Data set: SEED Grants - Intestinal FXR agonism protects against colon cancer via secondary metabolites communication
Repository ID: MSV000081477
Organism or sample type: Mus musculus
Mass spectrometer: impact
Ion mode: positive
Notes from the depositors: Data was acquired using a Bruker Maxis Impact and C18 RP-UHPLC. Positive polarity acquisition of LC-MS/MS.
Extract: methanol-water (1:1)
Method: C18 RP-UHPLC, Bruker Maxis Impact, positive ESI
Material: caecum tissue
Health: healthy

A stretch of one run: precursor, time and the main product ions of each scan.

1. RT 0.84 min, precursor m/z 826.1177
{"productMz": [188.070,205.097,622.029,623.030],
 "rel_int": [0.30,0.09,1.00,0.15]}

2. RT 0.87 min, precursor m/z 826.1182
{"productMz": [188.071,205.097,622.029,623.034],
 "rel_int": [0.31,0.08,1.00,0.12]}

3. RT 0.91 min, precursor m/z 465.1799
{"productMz": [116.069,118.062,132.079,132.106,146.060,169.054,170.063,174.072,185.035,188.072,189.076,195.067,212.105,243.044,243.112,261.054,261.119,273.125,279.070,302.012,323.036,376.085],
 "rel_int": [0.06,0.09,0.06,0.08,0.22,0.06,0.06,0.06,0.05,1.00,0.13,0.05,0.05,0.13,0.05,0.08,0.08,0.06,0.07,0.05,0.05,0.06]}

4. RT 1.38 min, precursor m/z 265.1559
{"productMz": [95.063,103.052,106.061,110.913,120.080,121.082,131.066,131.971,144.085,167.024,190.064,200.934,221.128,235.968,245.035],
 "rel_int": [0.10,0.20,0.06,0.08,1.00,0.07,0.07,0.07,0.06,0.06,0.08,0.06,0.07,0.05,0.06]}

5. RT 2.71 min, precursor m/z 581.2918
{"productMz": [102.090,118.067,123.119,184.167,374.072,501.335,502.344,503.327,581.290],
 "rel_int": [0.10,0.10,0.08,0.07,0.04,1.00,0.33,0.12,0.30]}

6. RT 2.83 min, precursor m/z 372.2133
{"productMz": [98.097,110.070,112.111,130.090,133.034,140.141,147.117,149.014,150.078,156.078,185.070,196.145,211.179,212.184,217.083,258.965,272.166,273.146,298.109,309.215,317.119,370.235],
 "rel_int": [0.17,0.08,1.00,0.05,0.06,0.05,0.06,0.08,0.05,0.05,0.05,0.08,0.35,0.05,0.06,0.05,0.05,0.21,0.05,0.05,0.05,0.09]}

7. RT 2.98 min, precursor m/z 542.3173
{"productMz": [86.095,131.058,133.105,140.027,158.099,159.079,185.091,185.162,213.089,213.159,215.138,215.177,216.142,295.132,300.130,316.099,328.188,330.162,331.169,344.102,372.191,449.246],
 "rel_int": [0.13,0.09,0.09,0.08,0.08,0.14,0.18,0.16,0.10,0.10,1.00,0.09,0.09,0.11,0.10,0.08,0.10,0.09,0.13,0.08,0.11,0.08]}

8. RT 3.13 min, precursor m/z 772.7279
{"productMz": [127.040,145.048,165.076,186.123,229.092,301.135,346.144,348.084,349.092,374.068,390.042,391.043,392.044,392.072,408.052,409.056,552.091,553.097,554.091,714.148,715.153,716.147],
 "rel_int": [0.12,0.32,0.09,0.11,0.23,0.10,0.09,0.11,0.10,0.11,0.70,0.18,0.10,0.15,0.59,0.21,0.69,0.34,0.10,1.00,0.28,0.20]}

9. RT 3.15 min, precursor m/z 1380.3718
{"productMz": [390.043,408.054,409.054,410.054,552.094,553.098,570.103,714.148,715.155,732.153,876.202,877.201,878.199,1038.253,1039.254,1040.263,1200.302,1201.314,1218.323,1220.333,1362.374,1380.364],
 "rel_int": [0.10,1.00,0.26,0.06,0.34,0.07,0.10,0.28,0.11,0.13,0.51,0.25,0.09,0.57,0.26,0.13,0.31,0.14,0.08,0.07,0.08,0.61]}

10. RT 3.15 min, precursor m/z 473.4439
{"productMz": [125.017,129.104,159.089,162.034,182.031,191.037,192.045,200.045,201.052,242.053,263.065,263.116,272.066,273.072,348.087,349.089,374.067,376.068,390.037,391.049,408.054,409.063],
 "rel_int": [0.12,0.10,0.10,0.08,0.11,0.14,0.32,0.15,0.16,0.10,0.09,0.08,0.27,0.14,1.00,0.22,0.61,0.08,0.35,0.09,0.68,0.13]}

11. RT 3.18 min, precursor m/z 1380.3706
{"productMz": [390.043,408.050,409.054,552.096,570.095,571.113,714.144,715.160,716.141,876.205,877.203,1038.249,1039.255,1040.257,1200.328,1201.315,1202.308,1218.312,1219.320,1220.329,1221.352,1380.369],
 "rel_int": [0.33,0.64,0.25,0.54,0.11,0.14,0.77,0.30,0.10,1.00,0.42,0.60,0.28,0.13,0.27,0.17,0.19,0.38,0.25,0.33,0.14,0.24]}

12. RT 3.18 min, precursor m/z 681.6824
{"productMz": [147.112,182.084,183.099,193.104,215.113,348.090,349.085,374.073,390.040,392.036,392.070,408.053,409.065,409.180,422.234,474.445,540.009,552.090,553.101,570.144,622.032,623.036],
 "rel_int": [0.07,0.06,0.08,0.07,0.06,0.07,0.07,0.11,0.34,0.06,0.07,0.40,0.09,0.06,0.06,0.10,0.18,0.10,0.09,0.07,1.00,0.19]}
